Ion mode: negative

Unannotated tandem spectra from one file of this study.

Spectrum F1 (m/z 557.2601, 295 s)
strong (>30%): 310.9338 557.2606
medium (5-30%): 152.9440 176.9883 217.0029 334.9776 392.9311 474.9304
weak (<5%): 51.0467 57.0486 59.0140 61.9186 70.0555 125.0634 142.0855 202.8678 204.0926 240.8445

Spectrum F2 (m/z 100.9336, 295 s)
strong (>30%): 100.9337
weak (<5%): 57.0346 59.0139 73.0296

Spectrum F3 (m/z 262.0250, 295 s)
strong (>30%): 204.0666 262.0252
medium (5-30%): 158.0612 202.0509
weak (<5%): 103.9204 127.9968 136.0403 180.0302 186.0560 202.1170 243.8799

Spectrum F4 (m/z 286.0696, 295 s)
strong (>30%): 204.0666
medium (5-30%): 158.0612 226.0487 241.9995
weak (<5%): 186.0560 286.0701

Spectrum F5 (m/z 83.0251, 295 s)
strong (>30%): 83.0251
weak (<5%): 68.0016

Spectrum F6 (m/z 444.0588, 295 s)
strong (>30%): 302.0350
medium (5-30%): 59.0140 217.0029 256.0295 284.0250 362.0556 384.0373
weak (<5%): 173.9922 279.9877

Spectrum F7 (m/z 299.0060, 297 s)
strong (>30%): 217.0031
medium (5-30%): 59.0139 174.9926

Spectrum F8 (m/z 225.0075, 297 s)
strong (>30%): 225.0077
medium (5-30%): 208.9764

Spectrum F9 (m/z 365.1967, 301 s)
strong (>30%): 365.1972
medium (5-30%): 118.9697 200.9453 201.0255
weak (<5%): 59.0139 60.8977 69.9002 78.9594 101.9832 137.0245 141.0172 151.0953 205.0993 215.9737 254.3001 282.9483 283.0297 283.0490 283.2647

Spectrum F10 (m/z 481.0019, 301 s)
strong (>30%): 152.9439 234.9471 234.9923 316.9499 316.9956
medium (5-30%): 59.0140 141.0174 152.9960 176.9881 217.0027 398.9978
weak (<5%): 78.9593 116.9727 192.9587 398.9517

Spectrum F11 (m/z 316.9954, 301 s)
strong (>30%): 234.9925
medium (5-30%): 152.9438 209.0133
weak (<5%): 192.9819 316.9953

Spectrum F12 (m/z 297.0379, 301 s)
strong (>30%): 137.0245
medium (5-30%): 297.0381
weak (<5%): 93.0346

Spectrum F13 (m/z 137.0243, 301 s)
strong (>30%): 93.0346 137.0245

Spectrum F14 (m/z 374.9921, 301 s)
strong (>30%): 217.0031
medium (5-30%): 59.0139 174.9927 374.9927

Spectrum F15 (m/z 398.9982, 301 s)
strong (>30%): 234.9925 316.9957
medium (5-30%): 152.9438 176.9884 234.9471
weak (<5%): 59.0139 192.9585 209.0132

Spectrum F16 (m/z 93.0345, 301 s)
strong (>30%): 93.0345

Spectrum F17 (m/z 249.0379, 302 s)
strong (>30%): 137.0245
medium (5-30%): 167.0346 228.8715 230.8677 249.0403
weak (<5%): 93.0348 169.0504 205.0864

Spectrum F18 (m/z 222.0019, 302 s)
strong (>30%): 137.0245
medium (5-30%): 61.9884 93.0347 222.0020

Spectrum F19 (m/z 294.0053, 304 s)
strong (>30%): 212.0024
medium (5-30%): 79.9576 80.9653
weak (<5%): 78.9591

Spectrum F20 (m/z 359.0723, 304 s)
strong (>30%): 233.0796 277.0695
medium (5-30%): 165.0534 194.9283 194.9396 194.9553 217.0029 359.0724
weak (<5%): 59.0139 194.9773 201.0258

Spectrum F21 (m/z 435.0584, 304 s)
strong (>30%): 309.0660 353.0557
medium (5-30%): 152.9962 267.0556 270.9264
weak (<5%): 176.9883 281.0707 435.0583

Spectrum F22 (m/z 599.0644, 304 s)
strong (>30%): 353.0554 435.0588
medium (5-30%): 59.0139 141.0172 176.9885 194.9555 217.0030 270.9185 294.9623 309.0653 352.9159 352.9666 374.9907 434.9240 516.9214
weak (<5%): 158.1050 202.9488 392.8140 456.9133 517.0614 565.0813

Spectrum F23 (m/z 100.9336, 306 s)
strong (>30%): 100.9336
weak (<5%): 57.0346 59.0139 73.0296

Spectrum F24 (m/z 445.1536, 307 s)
strong (>30%): 96.9602 445.1542
medium (5-30%): 116.9727
weak (<5%): 59.0140 113.0247 141.0172 363.1653 365.1971

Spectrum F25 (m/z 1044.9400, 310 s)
strong (>30%): 141.0168 240.1352 261.1246 644.3387 1026.4580 1026.9551 1044.9301
medium (5-30%): 59.0139 80.0221 147.1202 207.8119 218.2012 222.1248 231.9912 518.5599 666.3230 805.7137 1025.9448

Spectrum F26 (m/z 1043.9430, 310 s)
strong (>30%): 59.0138 116.9727 141.0172 1025.9563
medium (5-30%): 107.0681 113.9225 142.9315 154.8564 168.1788 204.8466 574.2502 617.4911 694.8627

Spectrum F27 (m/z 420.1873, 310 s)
strong (>30%): 59.0139 73.0297 101.0245 103.0402 113.0247 420.1895
medium (5-30%): 54.0594 254.9011 334.1536 372.7835 381.9958

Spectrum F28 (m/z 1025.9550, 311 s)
strong (>30%): 59.0139 116.9726 141.0172 452.9486 534.9542
medium (5-30%): 87.1041 110.9102 190.0775 269.2392 275.3176 425.6879 498.0255 616.9559 698.9534

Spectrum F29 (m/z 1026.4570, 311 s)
strong (>30%): 1026.4568
medium (5-30%): 59.0140 114.0525 116.9726 118.9697 141.0170 240.1351 250.1199 332.1221 403.1400 452.9515 616.9559 645.3469 1017.4352
weak (<5%): 111.8965 134.0309 222.1259 234.2717 284.8428 368.7756 498.3836 512.4434 537.5719 682.7668 999.4691

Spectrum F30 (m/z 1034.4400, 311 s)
strong (>30%): 116.9725 141.0170 1034.4355
medium (5-30%): 59.0140 60.9947 77.0666 126.8988 188.8643 240.1348 250.1202 261.1247 280.8918 287.3380 304.9453 369.2142 404.7162 542.9490 586.3926 644.3408 682.2850 686.3223 992.6558
